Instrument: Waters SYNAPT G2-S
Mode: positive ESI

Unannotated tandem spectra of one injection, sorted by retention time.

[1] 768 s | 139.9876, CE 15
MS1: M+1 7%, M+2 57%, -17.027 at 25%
ions <- data.frame(mz = c(98.9602, 99.9584, 100.9541, 101.9422, 128.0150, 128.0656),
  intensity = c(999, 976, 318, 340, 363, 515))

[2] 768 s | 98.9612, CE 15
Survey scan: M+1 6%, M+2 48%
ions <- data.frame(mz = c(88.1621),
  intensity = c(999))

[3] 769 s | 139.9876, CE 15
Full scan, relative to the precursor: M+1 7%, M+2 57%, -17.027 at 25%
ions <- data.frame(mz = c(65.9583, 98.9638, 111.0839),
  intensity = c(999, 534, 534))

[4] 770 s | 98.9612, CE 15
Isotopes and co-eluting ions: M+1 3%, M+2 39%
ions <- data.frame(mz = c(67.9883, 81.6114),
  intensity = c(999, 804))

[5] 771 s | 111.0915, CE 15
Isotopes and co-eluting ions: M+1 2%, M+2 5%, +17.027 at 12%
ions <- data.frame(mz = c(97.9569),
  intensity = c(999))

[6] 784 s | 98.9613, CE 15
ions <- data.frame(mz = c(99.0538),
  intensity = c(999))

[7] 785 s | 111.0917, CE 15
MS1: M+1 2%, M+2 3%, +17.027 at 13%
ions <- data.frame(mz = c(59.1914, 63.7848, 74.9379, 94.2071, 96.0554),
  intensity = c(999, 733, 533, 500, 766))

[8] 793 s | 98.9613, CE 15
ions <- data.frame(mz = c(99.2507),
  intensity = c(999))

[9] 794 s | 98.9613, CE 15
ions <- data.frame(mz = c(52.0269),
  intensity = c(999))

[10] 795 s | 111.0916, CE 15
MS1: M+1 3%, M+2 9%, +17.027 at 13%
ions <- data.frame(mz = c(87.4123, 89.5955, 92.7024, 111.0884),
  intensity = c(529, 441, 793, 999))

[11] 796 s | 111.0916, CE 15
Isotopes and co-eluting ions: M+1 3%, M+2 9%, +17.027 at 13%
ions <- data.frame(mz = c(95.5868, 97.9539, 111.0884, 111.0929),
  intensity = c(168, 193, 248, 999))

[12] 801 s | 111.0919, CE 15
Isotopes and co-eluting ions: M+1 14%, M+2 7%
ions <- data.frame(mz = c(96.3726, 97.9538),
  intensity = c(999, 730))

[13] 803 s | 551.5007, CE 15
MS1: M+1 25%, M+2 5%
ions <- data.frame(mz = c(85.1040, 103.9493, 111.0800, 115.0389, 138.1274, 141.0675, 171.1383, 198.1450, 199.0990, 216.0011, 218.0908, 235.9868, 295.2020, 296.2029, 298.0081, 300.0696, 346.8474, 346.9412, 351.2000, 367.9912, 434.1368, 437.1080, 455.0499, 504.8109, 525.2355, 528.5654, 539.0698, 551.5008),
  intensity = c(53, 87, 49, 47, 46, 73, 187, 53, 49, 60, 136, 75, 61, 100, 51, 48, 51, 49, 54, 61, 70, 51, 60, 48, 56, 43, 53, 999))

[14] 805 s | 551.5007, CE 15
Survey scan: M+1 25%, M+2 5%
ions <- data.frame(mz = c(95.0853, 141.0922, 173.1037, 186.1047, 202.0956, 215.0481, 227.1986, 231.1386, 232.0923, 239.0005, 265.0492, 266.0089, 267.0885, 269.1005, 277.2162, 283.1132, 283.1759, 298.3487, 299.3492, 299.8715, 300.3547, 313.2722, 337.0684, 398.1513, 399.4820, 413.0746, 455.0833, 551.4983),
  intensity = c(87, 55, 77, 55, 72, 55, 78, 87, 55, 53, 64, 46, 46, 56, 48, 46, 51, 103, 107, 78, 77, 55, 72, 74, 46, 46, 48, 999))

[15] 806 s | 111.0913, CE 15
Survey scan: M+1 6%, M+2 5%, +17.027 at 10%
ions <- data.frame(mz = c(58.8598, 111.0893),
  intensity = c(681, 999))

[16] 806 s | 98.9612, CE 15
ions <- data.frame(mz = c(74.0390, 76.6073),
  intensity = c(441, 999))

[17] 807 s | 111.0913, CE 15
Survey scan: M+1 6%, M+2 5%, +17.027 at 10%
ions <- data.frame(mz = c(100.9554, 111.0926),
  intensity = c(955, 999))

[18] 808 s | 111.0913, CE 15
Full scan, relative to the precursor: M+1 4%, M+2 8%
ions <- data.frame(mz = c(85.0789, 111.0885, 111.0924),
  intensity = c(319, 315, 999))

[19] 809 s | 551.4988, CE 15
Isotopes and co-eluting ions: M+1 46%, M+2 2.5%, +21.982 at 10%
ions <- data.frame(mz = c(68.0604, 142.1060, 159.0868, 173.0711, 178.1058, 201.0996, 227.1946, 266.1178, 282.2756, 298.3434, 299.3481, 319.3534, 358.1490, 366.0943, 368.7947, 390.2165, 394.1720, 399.3286, 401.7580, 427.2486, 446.4600, 448.0557, 474.1425, 488.9087, 492.4284, 493.2825, 534.4828, 551.5003),
  intensity = c(95, 105, 85, 63, 63, 59, 83, 104, 97, 345, 136, 122, 87, 76, 54, 63, 66, 78, 66, 61, 59, 127, 85, 66, 82, 54, 54, 999))

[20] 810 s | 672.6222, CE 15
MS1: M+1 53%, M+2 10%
ions <- data.frame(mz = c(69.0695, 108.9769, 138.9874, 148.0844, 149.0968, 153.0019, 209.1169, 242.1633, 251.1251, 298.2183, 309.2426, 337.1314, 339.2602, 366.1166, 391.2414, 421.3105, 440.3446, 505.5422, 506.6677, 559.6635, 593.2360, 596.8279, 599.0894, 625.6759, 643.5430, 658.5496, 666.5943, 672.6223),
  intensity = c(11, 12, 24, 18, 10, 10, 9, 9, 9, 14, 9, 13, 9, 10, 9, 8, 8, 18, 9, 13, 14, 14, 25, 10, 12, 18, 9, 999))

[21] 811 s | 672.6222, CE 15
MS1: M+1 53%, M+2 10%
ions <- data.frame(mz = c(113.0821, 138.9874, 145.0627, 169.0006, 176.1536, 209.1102, 247.9324, 251.9675, 269.1310, 293.1846, 360.0487, 397.3160, 399.2397, 404.0008, 405.2780, 444.1825, 447.3019, 483.2101, 483.9516, 581.2030, 588.4522, 589.2820, 634.8127, 643.5432, 656.2733, 657.5547, 657.5675, 672.6219),
  intensity = c(22, 30, 21, 18, 12, 33, 17, 16, 21, 18, 16, 15, 16, 12, 14, 14, 15, 18, 20, 16, 13, 16, 17, 12, 26, 23, 24, 999))

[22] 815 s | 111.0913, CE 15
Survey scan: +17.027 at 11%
ions <- data.frame(mz = c(95.0575),
  intensity = c(999))

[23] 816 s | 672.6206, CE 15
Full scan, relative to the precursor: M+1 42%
ions <- data.frame(mz = c(122.9960, 191.1389, 247.2417, 292.1425, 337.1816, 361.2085, 364.8289, 371.9021, 380.0769, 397.0223, 398.2843, 399.2732, 403.7271, 405.2802, 407.1345, 421.3008, 430.1090, 437.8394, 474.1853, 485.1709, 546.6171, 560.8533, 593.7551, 617.0419, 627.9895, 635.0380, 657.5626, 672.6226),
  intensity = c(24, 9, 10, 11, 8, 14, 11, 8, 8, 10, 12, 9, 10, 11, 9, 9, 13, 8, 13, 10, 8, 8, 11, 13, 13, 9, 11, 999))

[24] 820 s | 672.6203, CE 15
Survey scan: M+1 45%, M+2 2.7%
ions <- data.frame(mz = c(73.0775, 108.9757, 145.1058, 232.8099, 247.2060, 299.2598, 303.2665, 307.0458, 322.9292, 323.1593, 341.3020, 368.2325, 386.4050, 389.1552, 391.8546, 400.2710, 424.0166, 430.4938, 482.5202, 489.3136, 499.3973, 552.4948, 601.3069, 604.2945, 633.8384, 652.0430, 661.5681, 672.6208),
  intensity = c(9, 11, 16, 9, 12, 11, 10, 16, 11, 13, 11, 11, 9, 9, 9, 10, 12, 9, 12, 16, 11, 11, 11, 13, 11, 10, 11, 999))

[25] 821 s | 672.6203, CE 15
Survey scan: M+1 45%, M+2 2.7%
ions <- data.frame(mz = c(180.9980, 199.1613, 221.0545, 225.0406, 227.1224, 288.9422, 289.1606, 310.2538, 311.2936, 315.0406, 350.2341, 361.2232, 377.1708, 387.2733, 431.4874, 489.0817, 508.3055, 516.0531, 557.9353, 563.4803, 569.2584, 584.4971, 595.3920, 596.7908, 600.4493, 653.4045, 657.5564, 672.6241),
  intensity = c(12, 13, 16, 21, 18, 17, 12, 14, 23, 17, 14, 15, 14, 24, 11, 13, 24, 22, 12, 16, 12, 15, 21, 15, 22, 12, 19, 999))

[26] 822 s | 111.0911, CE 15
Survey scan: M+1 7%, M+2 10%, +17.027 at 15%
ions <- data.frame(mz = c(81.9365),
  intensity = c(999))

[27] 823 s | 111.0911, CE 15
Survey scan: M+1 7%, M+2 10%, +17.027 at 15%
ions <- data.frame(mz = c(98.9471, 111.0913),
  intensity = c(401, 999))

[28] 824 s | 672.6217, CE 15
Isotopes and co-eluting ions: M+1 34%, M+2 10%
ions <- data.frame(mz = c(111.0816, 115.0727, 122.9950, 198.1472, 199.1639, 205.0702, 231.0861, 278.2179, 317.8945, 319.1862, 326.2212, 382.4584, 433.9290, 479.4443, 502.9602, 514.4633, 518.8871, 530.3865, 536.2494, 574.4940, 580.7922, 610.7603, 633.1232, 633.7557, 657.5709, 662.3749, 662.8088, 672.6222),
  intensity = c(19, 19, 25, 12, 21, 20, 12, 13, 19, 19, 13, 14, 15, 18, 16, 22, 13, 13, 14, 14, 14, 13, 16, 20, 14, 15, 16, 999))

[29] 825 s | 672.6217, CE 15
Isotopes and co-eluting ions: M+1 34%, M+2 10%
ions <- data.frame(mz = c(97.0367, 107.0842, 135.1194, 153.0049, 154.0037, 228.2013, 236.1723, 285.2451, 307.1859, 307.7395, 331.0201, 394.1817, 468.9834, 469.0467, 488.0273, 489.3520, 490.5437, 491.1483, 499.0612, 520.9298, 523.4676, 578.8555, 579.3237, 589.1707, 600.9693, 633.4894, 658.8808, 672.6219),
  intensity = c(14, 16, 23, 20, 13, 15, 14, 37, 19, 13, 15, 21, 12, 22, 16, 18, 15, 15, 12, 12, 20, 18, 15, 18, 12, 31, 19, 999))

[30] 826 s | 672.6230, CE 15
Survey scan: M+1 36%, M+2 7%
ions <- data.frame(mz = c(69.0702, 138.9846, 153.0070, 191.0589, 219.1338, 284.2671, 289.1615, 305.1700, 306.3113, 320.2269, 321.1753, 327.2862, 348.8447, 403.2237, 454.3233, 493.8603, 498.8806, 503.7990, 505.9559, 523.4624, 573.3655, 612.0194, 628.4518, 637.6022, 641.6985, 643.5431, 657.5651, 672.6220),
  intensity = c(9, 10, 9, 9, 22, 19, 11, 9, 15, 16, 11, 14, 20, 9, 10, 14, 10, 9, 9, 9, 15, 13, 9, 17, 13, 14, 20, 999))

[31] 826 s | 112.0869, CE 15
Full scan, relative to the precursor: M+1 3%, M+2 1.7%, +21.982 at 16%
ions <- data.frame(mz = c(101.9458, 110.0702, 112.0863),
  intensity = c(325, 728, 999))

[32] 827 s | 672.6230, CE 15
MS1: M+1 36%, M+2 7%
ions <- data.frame(mz = c(97.0690, 129.0569, 165.1233, 212.0918, 224.1460, 243.1389, 255.1319, 255.1728, 264.2692, 289.1076, 293.8333, 307.1822, 395.0051, 411.2727, 416.2166, 431.8093, 550.3517, 551.3314, 562.9102, 576.2972, 606.9501, 631.1013, 632.0732, 644.5416, 655.5024, 657.5582, 667.0297, 672.6215),
  intensity = c(16, 43, 12, 13, 14, 11, 25, 21, 14, 15, 11, 19, 11, 13, 11, 18, 11, 12, 11, 13, 15, 18, 12, 12, 12, 24, 14, 999))

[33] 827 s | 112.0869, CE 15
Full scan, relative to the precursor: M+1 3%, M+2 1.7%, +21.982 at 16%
ions <- data.frame(mz = c(110.0688, 112.0880),
  intensity = c(999, 721))

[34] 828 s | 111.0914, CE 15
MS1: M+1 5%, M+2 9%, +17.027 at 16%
ions <- data.frame(mz = c(96.0575, 111.0917),
  intensity = c(856, 999))

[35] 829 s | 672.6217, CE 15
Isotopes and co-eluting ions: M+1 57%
ions <- data.frame(mz = c(111.0653, 145.1008, 146.9934, 151.1104, 161.1347, 194.8362, 223.0649, 233.8086, 237.2188, 261.1249, 292.3024, 353.1770, 388.3571, 405.2835, 417.9659, 425.1981, 427.3299, 452.0481, 458.9934, 488.2132, 502.2764, 522.2255, 555.2108, 577.8672, 602.9385, 633.1765, 645.7579, 672.6212),
  intensity = c(10, 9, 9, 11, 21, 13, 8, 14, 10, 12, 9, 8, 11, 12, 9, 9, 8, 9, 15, 9, 10, 9, 15, 12, 10, 8, 9, 999))

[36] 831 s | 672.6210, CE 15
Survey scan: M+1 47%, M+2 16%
ions <- data.frame(mz = c(135.0694, 138.9886, 147.0820, 248.9445, 265.1177, 283.2567, 293.2111, 373.1447, 394.0087, 400.7238, 405.2769, 407.9285, 423.2869, 467.1868, 481.8427, 492.5114, 523.2545, 561.9231, 569.1205, 614.8365, 615.5410, 621.5296, 643.5516, 649.1697, 657.5688, 662.5593, 667.9949, 672.6204),
  intensity = c(15, 10, 13, 9, 11, 12, 11, 11, 14, 9, 25, 10, 13, 9, 9, 13, 12, 9, 9, 10, 9, 9, 10, 11, 12, 13, 10, 999))

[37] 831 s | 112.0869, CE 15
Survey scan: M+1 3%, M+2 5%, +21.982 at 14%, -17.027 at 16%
ions <- data.frame(mz = c(112.0501),
  intensity = c(999))

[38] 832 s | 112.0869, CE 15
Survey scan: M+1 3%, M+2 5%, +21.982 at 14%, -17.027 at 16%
ions <- data.frame(mz = c(111.0781, 111.0922, 112.0843),
  intensity = c(999, 937, 468))

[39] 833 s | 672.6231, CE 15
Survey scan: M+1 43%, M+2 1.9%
ions <- data.frame(mz = c(224.0332, 260.0102, 286.2589, 299.1967, 329.0000, 338.1907, 342.2471, 357.8659, 383.2121, 412.4162, 464.7709, 492.6708, 509.9186, 524.6948, 526.4722, 560.9336, 571.5892, 586.1993, 604.4600, 624.8433, 641.2773, 643.5439, 657.3309, 657.5634, 658.1573, 658.3112, 664.8943, 672.6210),
  intensity = c(22, 9, 8, 9, 11, 12, 13, 11, 9, 8, 15, 8, 11, 14, 12, 11, 9, 10, 12, 32, 12, 14, 14, 18, 9, 23, 9, 999))

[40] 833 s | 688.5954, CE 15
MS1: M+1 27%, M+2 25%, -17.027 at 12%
ions <- data.frame(mz = c(107.9624, 174.8978, 187.1159, 205.0984, 219.0364, 221.0770, 239.1285, 256.0186, 283.0421, 285.0471, 302.2503, 321.2323, 368.3223, 382.2813, 447.3168, 451.1809, 455.2603, 462.2002, 525.4774, 552.0861, 560.3280, 575.6106, 599.6146, 653.4523, 670.7585, 673.3898, 673.5024, 688.5917),
  intensity = c(51, 73, 74, 70, 92, 67, 49, 56, 89, 49, 60, 51, 73, 52, 66, 51, 48, 60, 58, 55, 79, 51, 75, 81, 53, 62, 82, 999))

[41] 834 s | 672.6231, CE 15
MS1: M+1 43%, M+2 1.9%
ions <- data.frame(mz = c(107.0043, 122.0945, 138.9865, 150.1317, 214.1677, 278.2526, 283.2605, 307.1841, 320.1529, 336.2513, 341.3097, 380.2858, 391.2674, 398.2316, 427.9192, 511.3542, 516.2073, 523.4626, 560.0594, 562.6539, 576.2607, 582.0433, 582.3514, 607.2812, 624.2786, 634.4375, 644.5567, 672.6220),
  intensity = c(7, 7, 8, 8, 12, 7, 10, 7, 16, 11, 17, 14, 9, 8, 17, 7, 8, 13, 10, 8, 7, 8, 7, 7, 14, 8, 11, 999))

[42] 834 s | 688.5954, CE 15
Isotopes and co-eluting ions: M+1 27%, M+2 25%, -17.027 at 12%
ions <- data.frame(mz = c(118.0709, 122.9922, 141.1021, 148.0659, 178.0707, 202.1112, 227.1970, 228.2015, 267.1180, 270.2050, 283.0463, 285.1484, 293.2961, 321.2038, 323.1809, 343.0122, 460.7089, 558.2653, 560.4122, 575.1340, 578.5234, 652.4337, 661.3124, 671.5586, 673.2628, 674.4957, 677.9341, 688.5999),
  intensity = c(65, 99, 125, 88, 101, 69, 78, 99, 149, 67, 157, 114, 95, 80, 73, 97, 80, 69, 75, 78, 80, 80, 69, 67, 86, 78, 101, 999))

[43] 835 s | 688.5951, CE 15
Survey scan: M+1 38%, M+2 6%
ions <- data.frame(mz = c(109.0636, 135.1152, 147.0888, 166.1022, 189.0913, 191.0276, 264.2667, 288.1703, 297.0070, 343.0159, 345.0118, 370.8383, 372.6526, 441.1408, 458.8896, 469.7325, 478.2414, 543.4750, 555.2869, 605.4395, 649.5787, 658.5724, 661.0212, 671.5815, 671.6776, 673.4918, 674.0870, 688.5964),
  intensity = c(122, 40, 37, 41, 50, 39, 74, 45, 59, 37, 66, 94, 40, 62, 41, 44, 55, 47, 100, 41, 45, 50, 56, 66, 67, 52, 62, 999))

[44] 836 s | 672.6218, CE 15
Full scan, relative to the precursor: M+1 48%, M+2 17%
ions <- data.frame(mz = c(177.1088, 199.0992, 199.1703, 231.1683, 237.2249, 270.2358, 281.2427, 285.2405, 292.1426, 296.1209, 305.2483, 311.1617, 364.1248, 398.1751, 405.2793, 419.2706, 461.0655, 476.1578, 493.6874, 516.6841, 537.1645, 538.4935, 643.5504, 651.0556, 654.6074, 657.5582, 658.5444, 672.6216),
  intensity = c(10, 7, 7, 8, 7, 16, 7, 6, 7, 9, 13, 9, 7, 7, 9, 12, 9, 13, 8, 9, 11, 12, 18, 7, 10, 16, 14, 999))

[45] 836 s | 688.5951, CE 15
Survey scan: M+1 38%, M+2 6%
ions <- data.frame(mz = c(84.0832, 122.9955, 159.1156, 210.0490, 213.0704, 303.0762, 316.1282, 324.2873, 326.9906, 344.0159, 381.2754, 395.1563, 414.2905, 447.3066, 464.1209, 506.4106, 542.8304, 551.1965, 552.1530, 559.4699, 579.6669, 644.4696, 657.5520, 670.4731, 671.5814, 685.0319, 688.5905, 688.6036),
  intensity = c(122, 145, 69, 67, 102, 67, 119, 93, 74, 81, 91, 98, 91, 133, 95, 98, 179, 81, 88, 91, 100, 76, 69, 71, 69, 76, 917, 999))

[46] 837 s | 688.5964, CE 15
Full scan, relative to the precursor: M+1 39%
ions <- data.frame(mz = c(161.1400, 209.1153, 255.1345, 286.0370, 313.2731, 342.0132, 344.0101, 373.1251, 394.3056, 411.1887, 423.7076, 432.0848, 471.0352, 480.7221, 488.2232, 499.1815, 512.3873, 524.4732, 553.4122, 566.1586, 591.2937, 611.4195, 651.1683, 657.5457, 671.9552, 673.4970, 675.6970, 688.5923),
  intensity = c(40, 42, 39, 33, 72, 38, 38, 39, 60, 33, 56, 33, 40, 33, 40, 39, 34, 36, 34, 39, 46, 35, 59, 38, 44, 34, 34, 999))

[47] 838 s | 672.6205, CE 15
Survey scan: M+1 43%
ions <- data.frame(mz = c(145.0653, 163.1084, 196.0573, 257.9805, 290.0914, 295.1557, 307.1826, 313.2754, 362.0462, 378.7320, 395.1691, 413.0195, 433.1737, 446.9893, 491.3234, 495.4334, 514.2120, 524.4754, 539.4910, 543.1532, 595.0209, 621.3032, 637.4919, 641.0452, 641.3661, 646.1841, 657.5670, 672.6217),
  intensity = c(22, 14, 8, 11, 8, 14, 10, 9, 10, 12, 12, 8, 17, 9, 9, 8, 8, 9, 13, 8, 8, 10, 12, 10, 8, 15, 26, 999))

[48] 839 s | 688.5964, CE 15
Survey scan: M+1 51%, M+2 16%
ions <- data.frame(mz = c(71.0500, 135.1162, 145.1022, 151.0418, 183.1198, 215.0962, 276.0341, 310.1800, 311.2912, 316.2715, 319.2324, 331.1521, 355.9222, 358.0611, 386.2420, 397.1256, 409.3163, 418.0154, 419.2989, 484.7522, 534.2324, 536.3141, 557.3478, 569.5435, 593.9659, 672.7568, 673.5042, 688.5974),
  intensity = c(26, 57, 26, 38, 58, 27, 26, 26, 33, 34, 31, 44, 34, 32, 67, 27, 27, 31, 42, 37, 53, 46, 94, 29, 29, 52, 74, 999))

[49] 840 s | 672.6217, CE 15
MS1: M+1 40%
ions <- data.frame(mz = c(113.9903, 123.0407, 165.1627, 174.1028, 186.0802, 205.1566, 208.1504, 211.0974, 303.1429, 315.2657, 317.0652, 324.2751, 342.2850, 427.3097, 448.4120, 465.3444, 485.2775, 486.4114, 502.0783, 525.4756, 532.0618, 532.2781, 558.1036, 588.2335, 611.7762, 657.5688, 668.6915, 672.6224),
  intensity = c(11, 9, 9, 9, 10, 15, 11, 9, 9, 8, 11, 17, 10, 9, 22, 9, 12, 10, 12, 12, 13, 9, 19, 11, 9, 12, 12, 999))

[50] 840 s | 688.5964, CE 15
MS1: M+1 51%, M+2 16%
ions <- data.frame(mz = c(137.0075, 175.0438, 193.1023, 237.1254, 241.1189, 247.2393, 289.0565, 292.2243, 321.2036, 322.2111, 339.8373, 356.0664, 397.3380, 401.7498, 427.2554, 428.2266, 483.3985, 560.4731, 566.5788, 599.4954, 605.3801, 616.8027, 620.5876, 649.0050, 651.5665, 657.5649, 671.5741, 688.5917),
  intensity = c(73, 24, 34, 25, 30, 26, 34, 25, 52, 43, 24, 24, 28, 27, 25, 25, 33, 43, 28, 32, 28, 25, 42, 26, 36, 31, 51, 999))

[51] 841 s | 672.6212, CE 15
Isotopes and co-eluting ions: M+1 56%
ions <- data.frame(mz = c(135.0811, 168.9949, 175.1266, 198.1396, 216.1470, 217.1054, 283.2620, 338.1874, 361.9321, 384.2328, 398.2928, 404.8392, 411.2231, 427.2986, 433.2919, 438.3748, 441.4471, 484.5636, 500.0450, 516.1707, 528.3444, 608.3526, 619.8599, 625.4273, 634.7468, 657.5602, 661.5504, 672.6227),
  intensity = c(14, 13, 16, 13, 8, 9, 11, 8, 9, 9, 9, 16, 9, 9, 9, 9, 9, 9, 12, 9, 16, 13, 12, 11, 10, 17, 12, 999))
